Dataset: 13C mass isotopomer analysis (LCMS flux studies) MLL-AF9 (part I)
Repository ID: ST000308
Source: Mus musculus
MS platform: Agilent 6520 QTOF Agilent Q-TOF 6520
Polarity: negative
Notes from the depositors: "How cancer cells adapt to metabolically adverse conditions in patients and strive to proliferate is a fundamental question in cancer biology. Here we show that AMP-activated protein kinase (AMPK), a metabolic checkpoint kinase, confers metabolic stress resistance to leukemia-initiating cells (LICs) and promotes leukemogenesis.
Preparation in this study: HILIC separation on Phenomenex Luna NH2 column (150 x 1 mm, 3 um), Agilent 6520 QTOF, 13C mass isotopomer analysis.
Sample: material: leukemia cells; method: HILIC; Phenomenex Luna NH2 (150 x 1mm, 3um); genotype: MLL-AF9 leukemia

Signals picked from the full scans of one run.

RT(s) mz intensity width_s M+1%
528 254.080 1.2e3 36 -
529 838.526 3.3e3 80 -
529 520.266 2.7e3 18 34
531 789.603 1.2e3 33 -
533 130.045 2.5e3 55 -
534 497.269 1.8e3 18 -
534 839.526 1.5e3 20 -
534 185.993 1.3e3 24 -
536 365.135 4.4e3 29 24
536 677.546 1.2e3 26 -
537 466.156 1.4e3 29 -
538 830.591 2.2e3 49 -
538 193.053 1.3e3 18 -
539 728.557 2.3e3 72 -
540 871.685 2.2e3 84 -
540 762.546 1.4e3 19 -
540 254.078 1.2e3 17 -
541 465.149 3.3e3 21 -
541 143.105 1.9e3 8 -
544 134.060 2.0e3 46 -
544 685.591 1.5e3 117 -
544 197.806 1.5e3 35 -
544 723.495 1.3e3 9 -
544 359.122 1.2e3 5 -
545 807.565 2.0e3 121 -
546 178.050 4.5e3 47 -
546 781.552 4.0e3 120 -
546 808.545 1.4e3 23 -
546 755.548 1.3e3 8 51
547 322.077 1.9e3 36 -
548 829.608 2.6e3 103 -
549 199.168 1.2e3 140 -
550 289.057 1.9e3 18 -
550 671.463 1.2e3 47 -
554 805.569 4.5e3 180 -
555 285.098 3.1e3 140 -
555 509.226 2.0e3 48 -
555 256.065 1.2e3 8 -
556 806.565 4.2e3 156 -
556 274.054 1.5e3 10 -
556 185.993 1.2e3 11 -
557 681.573 1.3e3 40 -
557 750.551 1.3e3 9 -
558 176.047 2.2e3 105 -
558 871.573 1.5e3 77 -
558 580.077 1.2e3 33 -
559 70.030 3.2e3 25 -
559 840.409 1.8e3 56 -
559 716.511 1.2e3 20 -
560 191.001 2.2e3 26 -
560 571.496 1.6e3 88 -
560 248.043 1.2e3 29 -
561 129.088 1.8e3 75 -
561 344.146 1.6e3 61 -
561 193.047 1.5e3 26 -
563 164.037 2.2e3 33 -
563 407.155 1.2e3 57 -
563 808.560 1.2e3 26 -
564 445.131 1.8e3 38 41
566 95.024 3.1e3 28 -
566 115.029 1.2e3 7 -
568 143.106 2.5e3 246 -
568 188.073 1.7e3 73 -
569 654.559 1.4e3 144 -
570 211.000 2.1e3 53 -
571 794.550 1.9e3 11 -
571 271.156 1.2e3 20 -
573 503.096 2.4e3 119 -
573 868.408 1.7e3 67 -
574 194.038 3.1e3 46 -
574 111.018 2.6e3 38 -
574 956.974 2.4e3 11 -
574 256.059 2.0e3 23 -
574 227.200 1.3e3 126 -
574 389.119 1.3e3 18 -
574 678.469 1.2e3 28 -
574 982.993 1.2e3 9 -
575 155.065 1.7e3 10 -
575 767.550 1.2e3 37 -
576 523.109 1.6e3 131 -
577 271.152 1.7e3 34 -
578 331.106 1.3e3 11 -
578 445.226 1.2e3 21 -
580 289.058 1.7e3 11 -
580 696.177 1.2e3 132 -
581 830.597 1.7e3 59 -
582 406.157 2.0e3 84 -
582 502.100 1.7e3 83 -
582 263.074 1.7e3 11 -
583 193.043 2.0e3 21 -
583 393.276 1.7e3 113 25
583 773.153 1.4e3 129 -
583 293.174 1.2e3 33 -
584 155.062 1.9e3 38 -
584 830.591 1.5e3 7 54
584 715.184 1.3e3 117 -
584 276.050 1.2e3 20 -
585 765.541 4.1e3 163 -
585 714.189 1.3e3 116 -
586 695.174 2.3e3 160 -
586 218.086 2.3e3 44 -
586 515.275 1.2e3 9 -
587 834.529 5.3e3 111 -
587 219.092 3.7e3 58 -
587 466.123 1.5e3 9 -
588 189.085 1.2e3 14 -
589 517.148 1.5e3 141 -
590 443.235 2.2e3 16 -
590 256.083 2.0e3 10 -
590 389.122 1.3e3 6 -
591 137.034 1.2e3 21 -
592 350.108 4.0e3 94 -
592 289.061 1.8e3 42 -
592 193.044 1.8e3 14 -
592 331.110 1.7e3 5 -
592 185.056 1.4e3 40 -
593 501.098 3.9e3 124 -
593 680.571 2.3e3 150 -
594 271.157 1.7e3 10 -
594 400.053 1.2e3 68 -
595 772.525 2.2e3 143 60
595 792.554 2.0e3 26 -
597 818.575 2.2e3 36 -
597 466.143 1.4e3 12 -
597 674.484 1.3e3 66 -
598 749.533 1.8e3 20 -
598 290.062 1.2e3 14 -
599 581.074 2.2e3 104 -
600 399.051 3.9e3 138 -
600 579.076 3.5e3 122 -
600 160.841 1.2e3 31 -
601 173.056 5.3e3 69 17
601 263.071 2.0e3 52 -
601 208.028 1.4e3 28 -
602 306.067 1.2e3 14 -
603 274.003 2.1e3 14 -
604 847.642 4.2e3 157 -
604 745.555 2.2e3 123 -
604 391.287 2.0e3 253 -
605 330.080 1.6e3 13 -
605 445.222 1.2e3 9 -
606 697.173 1.4e3 124 -
606 256.233 1.3e3 38 -
607 140.011 3.7e3 24 -
607 515.150 2.3e3 257 43
607 134.046 2.1e3 22 -
607 463.197 1.2e3 12 -
608 272.006 5.2e3 22 -
608 129.090 1.3e3 15 -
608 776.408 1.2e3 28 -
609 443.235 2.4e3 27 -
609 271.157 1.9e3 9 -
609 293.175 1.3e3 40 -
611 332.062 3.8e3 34 -
611 715.511 3.8e3 125 32
611 848.644 2.7e3 139 -
611 326.034 2.4e3 115 -
611 821.582 1.2e3 6 -
612 762.563 2.8e3 113 60
612 155.059 1.2e3 13 -
613 368.244 2.1e3 76 -
613 205.076 1.3e3 6 -
614 689.495 2.1e3 159 -
614 304.065 1.4e3 67 -
614 330.126 1.2e3 14 -
615 445.131 2.2e3 95 -
615 334.058 1.8e3 24 -
617 327.031 4.8e3 122 29
617 849.641 2.1e3 154 -
617 598.533 1.5e3 104 -
617 136.032 1.3e3 51 -
617 767.555 1.2e3 53 -
618 383.111 2.8e3 30 28
618 502.097 1.7e3 42 -
619 716.514 1.3e3 57 -
620 465.142 4.0e3 45 -
620 583.522 1.3e3 63 -
620 445.225 1.3e3 14 -
621 195.033 1.5e3 44 -
621 290.068 1.4e3 20 -
621 359.113 1.3e3 11 -
622 401.048 2.0e3 120 -
622 741.525 1.9e3 110 -
623 581.516 2.1e3 90 -
624 331.106 2.4e3 52 -
626 722.511 5.2e3 229 -
627 369.240 2.8e3 112 30
627 871.687 2.8e3 150 -
627 329.091 1.9e3 68 -
628 766.541 1.8e3 28 -
628 389.118 1.8e3 41 -
628 289.062 1.6e3 62 -
628 466.129 1.6e3 10 -
628 445.227 1.3e3 24 -
629 768.531 3.5e3 70 -
629 274.051 3.3e3 99 -
629 584.526 1.7e3 97 -
629 821.583 1.4e3 40 -
629 390.127 1.3e3 36 -
629 208.027 1.2e3 41 -
629 239.003 1.2e3 36 -
630 688.492 4.6e3 163 -
630 723.513 2.6e3 246 -
630 423.093 2.1e3 92 -
630 235.180 1.9e3 113 -
630 256.089 1.8e3 12 -
630 671.465 1.3e3 22 -
630 317.093 1.2e3 37 -
630 431.173 1.2e3 59 -
631 744.552 4.6e3 119 -
631 271.155 2.3e3 171 -
631 580.080 1.7e3 85 -
631 872.691 1.6e3 113 36
631 997.008 1.5e3 7 -
632 388.132 2.0e3 79 -
632 713.186 1.8e3 175 -
632 306.068 1.2e3 16 -
633 465.168 2.9e3 10 -
633 579.509 2.3e3 113 -
633 748.522 2.1e3 124 -
633 211.168 1.5e3 26 -
634 248.043 2.2e3 95 -
634 347.089 2.1e3 97 -
634 678.472 2.0e3 71 51
634 249.974 1.6e3 78 -
634 256.159 1.6e3 38 -
635 796.537 3.2e3 83 -
635 648.467 1.5e3 96 -
636 465.123 3.4e3 10 -
636 331.102 2.6e3 21 -
636 205.082 1.3e3 28 -
637 345.089 4.4e3 106 -
637 636.213 4.4e3 366 -
637 396.140 3.4e3 60 -
637 261.055 2.6e3 103 -
637 769.535 1.7e3 72 -
637 316.062 1.5e3 62 -
637 400.054 1.2e3 8 -
638 432.121 2.2e3 61 -
638 267.094 1.6e3 43 -
638 306.072 1.2e3 33 -
639 740.520 4.6e3 111 -
639 257.922 1.6e3 12 -
639 749.530 1.4e3 36 48
639 797.542 1.3e3 53 -
639 290.075 1.2e3 20 -
640 276.047 1.5e3 24 -
640 239.005 1.4e3 8 -
641 217.030 1.4e3 22 -
642 770.533 1.8e3 79 -
642 317.098 1.2e3 25 -
643 820.580 1.5e3 86 -
644 775.902 4.1e3 21 72
644 307.112 1.8e3 35 -
645 256.093 2.0e3 24 -
645 889.614 1.4e3 19 -
646 777.405 2.5e3 20 -
647 217.024 1.2e3 9 -
647 236.077 1.2e3 20 -
649 757.914 4.9e3 22 85
649 776.405 3.3e3 22 -
649 239.003 1.9e3 17 -
649 583.524 1.2e3 30 -
650 246.048 1.5e3 26 -
650 923.506 1.4e3 19 60
651 304.066 1.4e3 10 -
652 772.507 1.4e3 17 57
652 250.037 1.2e3 8 -
653 877.445 2.6e3 27 92
653 259.920 1.4e3 36 -
653 878.944 1.3e3 30 -
654 859.455 2.0e3 25 71
657 136.891 1.3e3 113 -
658 598.282 1.3e3 12 -
658 302.999 1.3e3 20 -
659 217.027 1.3e3 9 -
660 152.937 1.6e3 16 -
660 401.047 1.3e3 109 -
660 446.672 1.2e3 10 -
661 852.500 1.2e3 9 -
663 504.627 1.6e3 42 -
664 334.128 1.2e3 7 -
665 445.126 1.9e3 20 -
665 260.917 1.6e3 39 -
666 249.033 5.0e3 9 -
666 446.668 1.4e3 10 -
666 689.494 1.3e3 102 -
667 444.673 2.6e3 37 -
667 314.901 1.6e3 29 -
667 121.029 1.3e3 158 -
668 195.047 3.5e3 16 -
668 560.590 1.7e3 35 -
668 500.634 1.7e3 35 -
669 562.587 1.4e3 29 -
670 326.758 2.3e3 47 -
670 154.879 1.3e3 49 -
670 210.930 1.2e3 37 -
671 328.755 2.2e3 47 -
671 558.592 1.3e3 33 -
672 150.886 3.9e3 56 -
672 345.089 2.2e3 5 -
673 118.969 3.2e3 40 -
673 272.794 2.2e3 46 -
673 210.841 2.1e3 48 -
673 502.631 2.1e3 37 -
674 380.255 3.1e3 13 28
674 446.671 1.5e3 25 -
674 854.500 1.2e3 40 -
675 330.918 4.3e3 125 29
675 223.020 2.7e3 35 -
675 442.675 2.1e3 40 -
675 208.844 1.6e3 41 -
676 134.894 3.3e3 406 -
676 305.022 2.7e3 44 -
676 387.024 1.5e3 35 -
676 329.921 1.2e3 114 -
677 276.931 1.8e3 104 25
677 772.511 1.3e3 7 -
677 129.090 1.2e3 61 -
678 94.924 4.6e3 62 -
678 715.506 2.1e3 8 -
678 331.917 1.4e3 19 -
679 142.020 3.2e3 41 -
679 326.033 1.4e3 13 -
679 384.717 1.3e3 44 -
680 152.883 3.7e3 68 -
680 334.127 2.5e3 13 -
680 215.034 1.3e3 15 -
681 598.539 1.2e3 32 -
682 165.039 4.5e3 9 -
683 640.275 1.5e3 26 -
684 249.973 1.2e3 36 -
685 259.920 2.5e3 97 -
685 324.761 1.8e3 39 -
687 332.915 2.1e3 91 -
687 280.978 1.2e3 27 -
688 854.500 1.2e3 22 -
690 360.959 1.2e3 10 -
691 303.001 2.8e3 10 -
691 171.005 2.1e3 8 -
691 152.994 1.4e3 12 -
691 797.539 1.2e3 28 -
692 191.066 2.8e3 9 -
692 445.131 1.4e3 36 -
692 852.510 1.3e3 7 -
693 249.028 5.2e3 9 -
693 792.571 2.8e3 165 -
693 298.028 1.3e3 10 -
694 299.024 4.7e3 11 17
694 314.904 1.3e3 14 -
694 599.230 1.2e3 58 -
694 331.103 1.2e3 8 -
695 179.055 3.7e3 10 -
695 233.077 3.3e3 8 -
696 232.091 1.5e3 9 -
697 669.455 1.9e3 10 38
698 465.149 2.2e3 12 39
698 219.061 1.2e3 8 -
698 177.032 1.2e3 5 -
699 215.032 1.3e3 35 -
700 327.030 2.2e3 11 -
702 249.032 4.5e3 8 -
702 252.054 1.4e3 10 -
702 145.060 1.2e3 18 -
704 329.089 1.4e3 10 -
705 152.937 2.5e3 37 -
705 260.917 1.5e3 21 -
706 336.896 1.3e3 15 -
708 312.109 1.5e3 8 -
708 347.090 1.5e3 26 -
709 170.045 1.2e3 10 -
710 176.983 2.7e3 55 -
711 465.145 2.2e3 10 -
711 411.125 2.1e3 9 -
711 142.023 1.3e3 7 -
712 299.024 2.9e3 9 -
712 314.904 2.0e3 47 -
712 793.575 1.6e3 162 -
713 299.021 2.0e3 10 -
714 822.562 1.3e3 30 -
714 765.537 1.3e3 16 66
715 1066.321 2.0e3 16 42
715 445.133 1.5e3 43 -
716 328.060 3.4e3 11 -
716 804.560 1.6e3 78 -
716 388.130 1.3e3 42 -
717 819.593 3.2e3 162 -
718 617.236 1.4e3 40 -
719 638.210 1.4e3 53 -
720 507.204 1.8e3 10 -
721 848.644 1.3e3 86 -
721 248.043 1.3e3 11 -
721 331.917 1.3e3 44 -
721 580.515 1.3e3 50 -
721 311.911 1.2e3 32 -
723 715.510 2.2e3 153 -
724 852.505 1.8e3 81 -
724 260.919 1.8e3 42 -
724 326.040 1.2e3 5 -
725 465.149 2.4e3 28 -
